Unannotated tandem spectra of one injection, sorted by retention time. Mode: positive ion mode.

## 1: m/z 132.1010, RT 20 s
54.030	14
58.063	47
59.073	100
60.082	25
62.927	21
64.927	25
72.078	5
73.026	44
79.052	29
104.102	8
107.050	44
132.099	92

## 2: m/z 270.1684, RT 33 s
128.997	50
150.071	43
166.104	95
169.086	57
171.042	43
182.095	46
183.092	70
183.991	51
186.037	75
208.116	50
212.104	45
220.112	100
238.122	53
254.114	58

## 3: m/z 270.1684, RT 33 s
54.031	43
55.042	74
56.034	43
67.041	46
69.054	41
70.049	100
76.958	47
83.001	48
87.027	45
94.047	45
98.046	59
122.078	60
139.052	43
154.097	46

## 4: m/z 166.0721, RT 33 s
57.056	14
70.050	100
72.028	23
95.047	14
96.038	27
96.063	20
97.060	34
110.019	32
122.017	31
124.024	24
125.051	27
138.064	16
139.043	30
151.032	14

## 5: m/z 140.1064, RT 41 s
55.054	10
56.047	6
70.066	21
71.049	16
81.069	10
82.065	11
95.084	6
96.079	9
97.089	9
98.059	9
98.094	10
112.074	10
122.096	17
140.108	100

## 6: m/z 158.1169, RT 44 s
70.066	16
71.051	13
71.074	5
72.082	15
86.060	25
87.046	5
87.071	10
88.080	6
96.085	5
98.097	68
99.098	6
116.048	7
140.107	36
158.119	100

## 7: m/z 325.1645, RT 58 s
53.018	100
54.022	7
67.032	10
94.041	66
135.065	72
136.067	5
173.041	9
191.053	7

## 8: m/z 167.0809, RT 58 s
53.017	30
58.045	18
68.030	17
80.026	30
93.018	18
94.028	19
94.039	22
107.035	69
108.043	30
114.010	16
121.050	100
122.053	32
123.057	16
124.085	20

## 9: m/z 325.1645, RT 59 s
53.018	13
93.021	7
135.064	100
191.052	16
241.029	7
283.080	7

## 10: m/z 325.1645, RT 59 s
53.018	100
54.023	5
67.033	16
94.042	67
118.038	6
135.066	52
136.070	5
191.057	7

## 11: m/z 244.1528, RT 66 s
59.047	6
94.064	5
98.056	6
130.059	6
139.088	7
140.107	12
142.084	14
155.092	6
158.114	8
182.114	8
209.135	6
226.137	37
227.140	7
244.150	100

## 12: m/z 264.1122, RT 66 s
84.041	5
87.023	4
112.073	7
123.097	6
124.073	6
154.118	6
167.060	13
180.095	16
211.084	5
219.088	11
223.086	5
247.081	15
262.097	17
264.111	100

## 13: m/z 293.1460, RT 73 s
57.060	19
84.946	16
119.065	15
126.039	14
138.041	57
139.037	15
147.076	19
149.086	12
170.045	12
196.081	100
197.079	34
207.066	12
267.082	12
275.193	16

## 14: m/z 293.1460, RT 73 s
53.027	100
70.051	64
71.073	29
74.007	33
80.033	52
84.948	96
85.036	51
94.049	61
106.051	41
137.000	52
137.053	53
146.043	29
162.111	43
221.056	67

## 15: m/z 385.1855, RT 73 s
81.031	16
112.057	16
114.075	21
120.066	11
122.055	54
156.122	11
241.123	24
259.083	16
299.115	9
355.159	100
356.160	20
356.183	11
368.120	10
369.140	11

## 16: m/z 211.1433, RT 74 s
70.055	100
72.033	32
72.072	28
86.086	70
87.086	27
114.079	40
138.114	13
155.993	11
168.089	17
168.150	8
169.048	15
183.138	24
193.123	14
194.110	13

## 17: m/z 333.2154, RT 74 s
69.061	32
84.072	81
86.086	100
105.059	66
119.074	33
121.053	66
122.051	40
135.106	37
143.075	38
147.068	47
161.084	35
178.109	46
205.093	34
206.102	40

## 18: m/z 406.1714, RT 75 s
86.050	4
135.077	3
148.062	6
206.108	3
242.149	3
250.090	4
258.050	6
277.140	5
291.135	3
296.040	4
350.098	3
368.188	3
391.199	2
406.165	100

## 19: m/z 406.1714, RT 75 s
83.074	53
84.069	51
152.093	71
174.083	96
248.000	48
250.091	57
262.137	52
265.078	58
276.138	100
278.098	69
331.145	49
378.150	50
389.152	67
389.187	70

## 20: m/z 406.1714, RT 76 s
69.058	66
70.054	61
84.070	100
86.085	92
100.063	100
132.069	73
168.086	68
170.073	87
177.057	63
180.050	62
206.066	78
232.080	69
243.079	76
365.155	67

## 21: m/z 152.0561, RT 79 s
55.028	23
70.060	28
70.067	22
81.027	37
81.068	20
82.038	100
98.031	32
107.055	24
108.018	48
124.056	29
125.042	45
125.067	28
127.051	33
135.026	51

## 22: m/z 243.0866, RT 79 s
70.061	14
112.075	8
120.077	8
135.086	4
157.066	4
170.065	5
171.057	7
172.083	84
173.086	11
197.102	6
198.062	76
199.063	14
200.078	16
243.083	100

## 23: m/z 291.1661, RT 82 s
87.045	100
105.012	64
166.094	49
177.078	61
182.054	44
196.064	67
221.075	42
222.091	52
232.021	67
246.125	75
259.115	50
266.063	39
275.062	63
276.071	40

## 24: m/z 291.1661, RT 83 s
69.048	59
105.052	27
110.077	51
113.071	32
122.073	32
136.015	29
175.044	28
178.058	29
205.033	28
207.043	37
245.097	28
250.085	77
259.111	100
261.128	31

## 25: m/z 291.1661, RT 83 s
55.037	100
67.036	53
103.034	39
108.061	44
135.996	39
140.025	63
142.044	38
147.048	40
162.030	42
174.062	37
177.076	66
237.080	57
243.063	51
243.080	54

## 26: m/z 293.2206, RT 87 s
123.052	9
138.082	16
150.077	9
152.095	9
156.127	23
164.134	100
165.139	27
171.028	8
176.132	14
183.103	16
233.189	9
251.205	54
252.206	9
275.200	18

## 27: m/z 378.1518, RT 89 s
243.057	100
244.059	16

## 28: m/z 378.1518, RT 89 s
172.054	29
186.071	5
198.034	34
199.037	5
200.046	10
214.065	5
243.055	100
244.056	24
257.069	7

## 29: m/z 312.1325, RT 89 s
121.030	55
144.070	70
156.042	42
156.107	47
171.056	51
174.058	51
177.037	85
184.044	43
188.038	74
205.804	66
238.082	100
284.068	69
295.071	78
297.098	89

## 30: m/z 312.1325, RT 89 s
70.047	31
84.016	20
126.061	20
150.023	46
156.048	53
177.020	46
188.034	21
211.115	23
215.043	34
222.057	43
242.043	24
255.082	21
267.083	25
295.074	100

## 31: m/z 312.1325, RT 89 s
60.988	46
68.024	73
73.002	68
81.028	73
87.039	52
106.034	58
117.002	48
121.037	44
130.033	54
156.048	100
193.058	48
194.061	74
247.861	74
295.070	53

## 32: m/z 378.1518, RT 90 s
243.053	100
244.059	12

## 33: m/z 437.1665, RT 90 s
116.039	81
191.043	45
225.137	29
244.069	44
252.118	37
274.989	38
292.089	32
297.089	51
304.073	33
310.076	47
355.128	100
363.078	26
394.182	34
422.163	26

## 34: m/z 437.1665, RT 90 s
72.053	56
193.057	60
241.068	69
277.155	39
288.148	50
293.111	74
303.064	41
309.051	74
313.183	52
320.107	51
343.210	38
397.059	46
420.121	100
422.118	44

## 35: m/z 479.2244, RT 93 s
138.050	1
139.051	2
175.118	2
196.090	3
229.161	1
261.055	1
275.130	1
293.146	23
294.147	5
303.147	1
366.131	1
396.207	1
437.160	1
479.225	100

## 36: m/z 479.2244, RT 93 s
138.051	32
139.050	13
178.086	6
196.093	66
197.093	15
227.072	6
233.128	9
281.110	6
292.159	11
293.145	100
294.151	18
297.094	5
324.126	5
324.145	5

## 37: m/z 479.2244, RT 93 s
73.017	3
132.098	3
184.003	3
213.115	1
226.146	2
293.142	4
335.187	2
349.169	5
366.156	2
434.192	1
436.206	1
437.196	2
448.234	2
479.222	100

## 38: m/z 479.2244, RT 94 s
139.054	3
235.176	5
241.199	4
247.139	4
268.169	5
293.144	29
294.146	5
301.119	4
336.171	8
364.227	3
366.136	4
380.158	4
463.143	4
479.225	100

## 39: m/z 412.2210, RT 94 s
86.094	4
155.106	4
156.138	3
157.136	6
256.145	2
271.146	2
279.067	2
304.819	2
308.131	2
325.173	4
364.161	3
370.210	18
395.151	6
412.222	100

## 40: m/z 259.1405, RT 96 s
95.104	57
121.068	61
121.108	46
122.106	54
133.085	37
148.059	98
159.031	100
189.082	44
190.071	42
203.076	91
203.155	95
216.108	83
218.137	30
241.140	30

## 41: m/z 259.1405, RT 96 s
56.070	28
69.088	64
70.086	68
115.078	100
116.074	53
141.101	24
147.089	35
154.086	30
170.118	32
176.131	26
179.035	71
189.101	35
198.107	36
206.103	23

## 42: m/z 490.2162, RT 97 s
84.081	4
137.024	13
161.117	6
162.128	100
163.130	12
204.140	65
205.141	11

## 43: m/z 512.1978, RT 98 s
128.030	18
158.020	13
170.076	10
171.020	9
243.146	100
244.128	47
244.144	48
272.134	11
289.151	48
290.151	18
358.170	16
359.172	9
376.182	41
407.164	9

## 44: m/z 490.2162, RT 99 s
204.101	49
213.062	7
217.100	6
221.125	9
232.093	6
302.989	7
345.110	8
385.144	100
386.142	35
387.142	8
463.234	6
472.175	24
473.176	17
473.197	7

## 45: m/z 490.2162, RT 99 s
142.050	6
145.069	6
162.093	38
169.104	4
204.102	100
205.105	10
221.129	7
335.061	4
343.131	5
385.145	7
386.149	9
393.070	4
430.169	9
472.181	6

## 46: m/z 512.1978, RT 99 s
200.036	66
243.109	44
269.152	48
282.150	50
284.112	46
306.080	49
357.117	43
365.116	44
376.146	100
403.151	42
407.135	57
426.089	50
435.946	50
468.130	52

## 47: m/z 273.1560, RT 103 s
62.981	11
117.069	12
132.074	16
153.997	29
162.088	7
176.079	14
186.113	17
217.112	16
230.141	5
245.138	7
258.111	25
259.144	7
273.155	100

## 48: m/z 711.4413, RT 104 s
70.061	2
125.074	4
132.083	2
156.135	3
157.137	1
284.136	6
397.212	1
415.232	31
416.243	4
417.231	3
528.313	1
693.443	1
697.418	1
711.444	100

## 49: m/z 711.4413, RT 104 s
156.135	7
256.144	8
284.138	16
297.217	8
318.181	4
415.233	100
416.238	25
711.451	25

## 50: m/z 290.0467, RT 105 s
54.030	15
105.032	35
132.042	12
147.022	18
160.036	14
171.021	22
182.058	12
188.995	17
199.015	22
210.049	34
211.056	16
216.008	100
217.010	27
227.012	13

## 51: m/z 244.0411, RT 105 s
58.062	15
77.037	63
89.036	15
104.047	15
105.030	100
127.048	28
128.057	16
133.023	16
154.057	19
161.008	16
171.022	37
188.992	17
210.049	28
216.005	17

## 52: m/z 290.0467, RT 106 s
81.030	4
132.044	2
196.103	7
201.094	4
203.080	2
204.133	6
209.051	1
216.020	2
219.103	2
226.031	2
244.039	20
245.040	8
275.095	2
290.046	100

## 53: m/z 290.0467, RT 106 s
103.049	8
144.038	12
156.080	8
200.074	9
210.053	8
216.007	11
217.998	5
219.027	7
231.185	6
244.041	100
245.044	25
246.036	16
272.182	8
290.046	44

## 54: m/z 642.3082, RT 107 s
86.095	1
197.080	1
255.124	1
265.091	1
287.169	1
326.176	1
402.224	1
444.165	2
462.942	1
543.237	3
544.251	1
610.245	1
638.853	1
642.310	100

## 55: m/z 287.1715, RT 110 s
60.041	3
87.041	6
228.232	6
244.047	1
245.087	2
269.130	1
282.718	1
287.172	100

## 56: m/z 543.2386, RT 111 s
74.058	16
156.063	22
195.061	67
213.073	30
267.119	63
268.119	27
281.096	100
299.109	86
353.155	38
353.179	20
367.131	16
385.148	32
386.155	17
439.188	17

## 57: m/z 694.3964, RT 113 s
407.235	3
465.229	3
466.244	3
478.260	4
479.250	3
496.250	3
518.286	4
577.330	5
578.323	7
579.321	4
593.188	3
679.320	3
683.133	2
694.398	100

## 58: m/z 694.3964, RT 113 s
81.036	8
139.117	10
140.065	10
342.124	10
347.089	6
386.098	9
413.172	8
479.253	7
541.285	6
545.290	7
559.296	5
569.196	6
633.216	7
694.400	100

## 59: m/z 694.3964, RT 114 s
60.042	14
69.068	16
231.166	17
288.156	15
290.174	18
303.954	17
304.182	28
311.980	16
422.229	19
496.241	15
499.280	17
581.308	17
582.315	15
694.394	100

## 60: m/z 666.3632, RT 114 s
340.106	48
395.152	17
413.192	15
421.161	17
439.182	60
440.176	19
494.216	29
494.237	19
538.247	100
539.244	53
567.294	47
569.253	34
648.348	21
666.368	96

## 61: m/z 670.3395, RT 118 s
72.079	8
230.110	4
269.192	4
391.214	7
405.235	10
407.234	4
438.257	5
443.248	5
538.318	7
541.311	6
553.251	5
557.251	8
636.419	4
670.343	100

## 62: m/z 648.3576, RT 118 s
86.094	41
132.099	43
201.116	39
218.153	50
258.150	38
299.145	42
391.214	56
392.223	37
393.214	37
419.246	100
489.256	60
499.257	42
500.246	40
631.343	42

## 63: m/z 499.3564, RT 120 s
60.045	17
106.070	7
145.030	7
175.080	7
219.130	7
228.157	13
349.183	7
356.236	6
366.192	8
384.221	5
430.151	6
437.363	9
464.299	5
499.359	100

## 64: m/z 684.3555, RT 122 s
60.049	1
72.087	1
205.116	1
391.223	1
436.185	1
438.263	1
488.272	1
537.330	1
551.347	1
569.363	5
570.371	1
668.431	2
669.430	1
684.364	100

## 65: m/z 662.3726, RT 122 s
258.154	4
274.141	6
318.210	7
405.238	26
415.207	8
432.215	6
513.284	3
531.286	17
532.282	4
626.351	5
644.371	21
645.375	13
646.372	4
662.381	100

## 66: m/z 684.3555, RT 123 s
189.089	2
391.215	4
428.258	2
453.284	3
456.260	2
470.283	4
537.321	4
538.338	2
555.345	9
569.349	8
666.211	3
668.421	5
669.440	2
684.360	100

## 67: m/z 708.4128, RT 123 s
141.087	5
370.432	1
417.196	1
580.166	1
603.265	1
607.282	1
609.341	1
621.268	2
675.327	4
676.310	2
676.340	2
678.421	1
693.328	1
708.417	100

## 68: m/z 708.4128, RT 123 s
69.032	3
141.090	47
142.094	4
155.070	11
159.097	5
259.117	3
327.137	7
345.146	6
431.190	5
478.253	4
609.349	5
664.408	3
675.332	3
708.415	100

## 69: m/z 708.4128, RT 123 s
69.033	64
141.090	64
155.069	31
315.141	7
427.200	7
469.158	6
496.250	12
578.325	7
595.318	19
596.323	23
609.341	9
609.366	9
664.381	6
708.413	100

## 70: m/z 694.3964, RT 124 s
435.190	1
566.280	1
581.308	1
595.847	1
694.403	100

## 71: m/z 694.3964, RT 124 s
340.109	28
391.166	10
422.228	11
453.194	48
454.200	20
468.234	23
504.239	10
522.254	20
566.282	79
567.279	22
581.317	46
582.323	10
676.395	16
694.403	100

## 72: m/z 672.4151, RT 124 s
86.094	6
141.093	3
245.178	7
341.203	5
392.215	3
419.249	27
420.253	9
428.250	6
541.320	6
559.347	4
654.400	15
655.403	7
656.415	6
672.421	100

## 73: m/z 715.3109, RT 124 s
140.069	2
299.107	2
385.155	3
426.263	4
487.233	4
525.223	2
528.237	2
656.354	5
657.350	3
667.390	2
672.443	3
686.367	4
687.373	3
715.313	100

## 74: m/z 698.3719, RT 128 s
380.171	1
442.279	1
470.284	1
500.235	1
541.345	1
569.346	2
569.369	1
570.345	1
583.354	1
584.364	1
585.272	1
636.322	1
654.335	1
698.377	100

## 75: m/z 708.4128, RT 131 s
340.141	13
439.197	20
500.254	21
552.285	41
553.276	18
595.346	23
596.350	15
596.371	12
599.317	100
613.330	13
650.355	19
668.366	17
668.392	13
708.420	63

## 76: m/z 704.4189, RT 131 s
420.267	100
423.290	16
447.259	62
555.399	22
563.528	20
564.522	24
573.363	30
591.351	47
591.377	63
645.349	40
661.649	34
675.371	29
693.007	30
701.388	27

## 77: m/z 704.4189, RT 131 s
86.118	21
99.083	20
266.226	35
439.204	20
492.286	48
508.254	20
508.310	33
552.276	44
591.352	100
592.346	54
593.355	46
595.345	33
607.370	29
607.402	20

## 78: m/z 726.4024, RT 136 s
376.200	1
441.230	1
454.228	1
480.320	1
482.234	1
664.354	1
708.955	1
726.411	100

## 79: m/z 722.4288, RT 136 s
336.185	10
441.239	17
442.233	10
490.218	14
496.275	14
500.231	18
522.251	12
566.278	33
595.323	11
609.360	14
613.323	100
664.364	24
708.391	10
722.435	30

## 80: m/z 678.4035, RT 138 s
579.330	1
678.407	100

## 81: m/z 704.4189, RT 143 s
591.335	1
704.424	100

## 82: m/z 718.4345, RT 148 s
718.440	100

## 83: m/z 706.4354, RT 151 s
69.049	7
86.118	10
355.219	7
361.270	6
432.260	6
480.283	29
481.279	7
482.298	7
508.308	8
547.362	7
593.365	51
594.366	20
651.029	7
706.442	100

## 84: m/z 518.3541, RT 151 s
59.009	16
154.106	71
225.145	15
267.182	14
268.160	18
334.252	99
335.259	43
335.319	13
401.331	31
402.343	22
435.282	12
447.333	100
448.346	86
501.332	38

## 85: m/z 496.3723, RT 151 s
86.118	26
198.201	19
203.160	64
204.166	17
253.215	40
283.194	14
294.260	28
312.276	35
383.300	12
425.360	62
426.360	13
468.397	100
469.398	49
478.376	19

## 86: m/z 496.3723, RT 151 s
86.116	79
157.153	24
203.160	84
225.213	26
253.208	62
266.271	100
271.224	39
284.272	39
294.273	34
312.276	39
356.316	38
383.305	34
468.396	93
469.395	34

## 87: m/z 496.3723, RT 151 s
69.084	15
83.104	19
86.115	100
87.120	11
97.122	6
108.100	9
112.132	5
128.051	5
154.178	13
155.183	6
158.140	10
181.177	19
182.187	6
210.204	8

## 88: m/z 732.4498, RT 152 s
619.378	100

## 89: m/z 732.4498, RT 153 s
619.372	2
620.367	1
732.455	100

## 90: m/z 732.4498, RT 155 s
154.087	1
314.126	2
463.345	1
557.316	2
602.351	1
620.357	1
730.800	1
732.453	100

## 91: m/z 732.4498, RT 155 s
88.046	1
102.868	1
141.097	1
212.081	2
356.228	1
521.310	1
573.347	1
577.280	1
619.356	1
671.437	1
727.737	1
728.932	1
729.193	1
732.451	100

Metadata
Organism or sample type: Antarctic bacteria
Acquired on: Agilent QTOF
Run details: treatment: sodium nitroprusside (SNP); medium: YES
Title: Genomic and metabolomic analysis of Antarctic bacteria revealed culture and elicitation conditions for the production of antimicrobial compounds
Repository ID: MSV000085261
